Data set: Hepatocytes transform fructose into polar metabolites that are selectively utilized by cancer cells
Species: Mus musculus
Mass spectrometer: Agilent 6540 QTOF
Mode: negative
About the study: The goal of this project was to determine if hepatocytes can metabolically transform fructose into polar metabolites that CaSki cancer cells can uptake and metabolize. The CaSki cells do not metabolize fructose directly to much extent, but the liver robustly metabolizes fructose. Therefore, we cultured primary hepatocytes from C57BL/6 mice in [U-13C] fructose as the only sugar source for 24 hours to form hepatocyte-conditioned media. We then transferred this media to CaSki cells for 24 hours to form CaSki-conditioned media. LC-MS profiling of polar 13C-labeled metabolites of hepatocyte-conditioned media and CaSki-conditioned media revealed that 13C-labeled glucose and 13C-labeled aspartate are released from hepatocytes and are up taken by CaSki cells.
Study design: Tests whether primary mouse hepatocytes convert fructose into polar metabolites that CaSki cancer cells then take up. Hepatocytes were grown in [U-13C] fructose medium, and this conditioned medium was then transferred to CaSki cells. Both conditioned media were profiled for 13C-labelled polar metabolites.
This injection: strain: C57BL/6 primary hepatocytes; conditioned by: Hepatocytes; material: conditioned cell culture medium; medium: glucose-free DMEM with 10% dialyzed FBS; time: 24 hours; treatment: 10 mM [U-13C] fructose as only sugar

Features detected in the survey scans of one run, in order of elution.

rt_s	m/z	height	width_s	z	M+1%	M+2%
73	59.013	1.4e3	13	-	-	-
73	245.995	1.0e3	9	-	-	-
73	672.973	8.2e2	4	-	-	-
73	98.967	7.3e2	24	-	-	-
73	689.178	7.2e2	9	-	-	-
74	231.129	1.2e3	4	-	-	-
74	601.305	1.1e3	4	-	-	-
74	663.201	9.0e2	6	-	-	-
74	789.581	8.4e2	6	-	-	-
74	794.953	6.8e2	12	-	-	-
75	791.597	1.8e3	10	-	-	-
75	229.137	1.7e3	7	-	-	-
75	785.545	1.6e3	10	-	-	-
75	448.176	1.5e3	10	-	-	-
75	646.991	1.4e3	6	-	-	-
75	761.551	1.3e3	8	-	-	-
75	766.558	1.1e3	6	-	-	-
75	421.152	1.1e3	6	-	-	-
75	296.265	9.7e2	8	-	-	-
75	699.603	8.2e2	4	-	-	-
75	301.208	7.7e2	7	-	-	-
75	138.945	7.3e2	7	-	-	-
75	1052.640	6.7e2	15	-	-	-
76	581.017	1.6e3	5	-	-	-
76	201.117	1.4e3	7	-	-	-
76	356.906	7.9e2	10	-	-	-
76	536.269	7.9e2	8	-	-	-
77	204.982	1.5e3	7	-	-	-
77	305.103	1.4e3	4	-	-	-
77	522.808	9.8e2	22	-	-	-
77	212.839	9.4e2	8	-	-	-
77	402.878	6.2e2	7	-	-	-
78	494.976	1.4e3	32	-	-	-
78	295.912	1.2e3	11	-	-	-
78	1116.648	1.2e3	15	-	-	-
78	185.085	1.1e3	10	-	-	-
78	544.969	1.1e3	12	-	-	-
78	214.835	8.0e2	14	-	-	-
79	175.116	1.9e3	6	-	-	-
79	908.718	9.1e2	9	-	-	-
79	315.172	8.7e2	12	-	-	-
79	335.906	8.5e2	9	-	-	-
79	58.030	8.4e2	13	-	-	-
79	693.764	7.0e2	8	-	-	-
80	877.708	1.1e3	7	-	-	-
80	490.963	8.7e2	6	-	-	-
80	241.217	8.1e2	10	-	-	-
80	944.942	8.0e2	24	-	-	-
80	258.048	7.8e2	4	-	-	-
80	238.928	5.9e2	9	-	-	-
81	587.372	1.6e3	8	-	-	-
81	169.049	1.4e3	5	-	-	-
81	606.343	1.3e3	9	-	-	-
81	628.336	9.6e2	6	-	-	-
81	983.676	9.0e2	12	-	-	-
81	950.690	7.7e2	10	-	-	-
81	825.731	7.2e2	9	-	-	-
82	652.787	7.6e2	7	-	-	-
82	802.736	7.5e2	7	-	-	-
82	107.938	7.0e2	5	-	-	-
82	134.974	6.5e2	9	-	-	-
82	1030.658	6.4e2	6	-	-	-
82	640.311	6.3e2	4	-	-	-
83	247.025	1.4e3	5	-	-	-
83	578.316	1.2e3	8	-	-	-
83	580.327	1.1e3	8	-	-	-
83	183.102	1.1e3	9	-	-	-
83	684.275	8.5e2	8	-	-	-
83	372.160	8.4e2	5	-	-	-
83	931.694	7.2e2	7	-	-	-
83	402.873	6.0e2	4	-	-	-
84	348.879	1.0e3	15	-	-	-
84	465.316	8.5e2	5	-	-	-
84	946.662	8.4e2	11	-	-	-
84	604.329	7.3e2	4	-	-	-
86	131.072	1.8e3	4	-	-	-
86	323.110	1.4e3	6	-	-	-
86	202.112	1.4e3	4	-	-	-
86	91.024	9.9e2	33	-	-	-
86	339.199	9.5e2	8	-	-	-
87	592.116	1.2e3	4	-	-	-
87	594.965	9.2e2	24	-	-	-
88	560.981	1.9e3	5	-	-	-
88	444.976	1.8e3	34	-	-	-
88	429.635	1.7e3	4	-	-	-
88	407.951	1.3e3	6	-	-	-
88	238.977	1.0e3	8	-	-	-
88	128.038	9.0e2	10	-	-	-
88	438.972	6.6e2	8	-	-	-
88	356.909	6.1e2	12	-	-	-
89	201.112	1.9e3	8	-	-	-
89	860.269	1.9e3	4	-	-	-
89	185.084	1.8e3	9	-	-	-
89	372.059	1.2e3	5	-	-	-
90	671.125	1.4e3	6	-	-	-
90	422.988	8.7e2	9	-	-	-
90	99.043	8.4e2	10	-	-	-
91	123.060	1.8e3	18	-	-	-
91	229.941	1.0e3	23	-	-	-
91	80.012	7.4e2	14	-	-	-
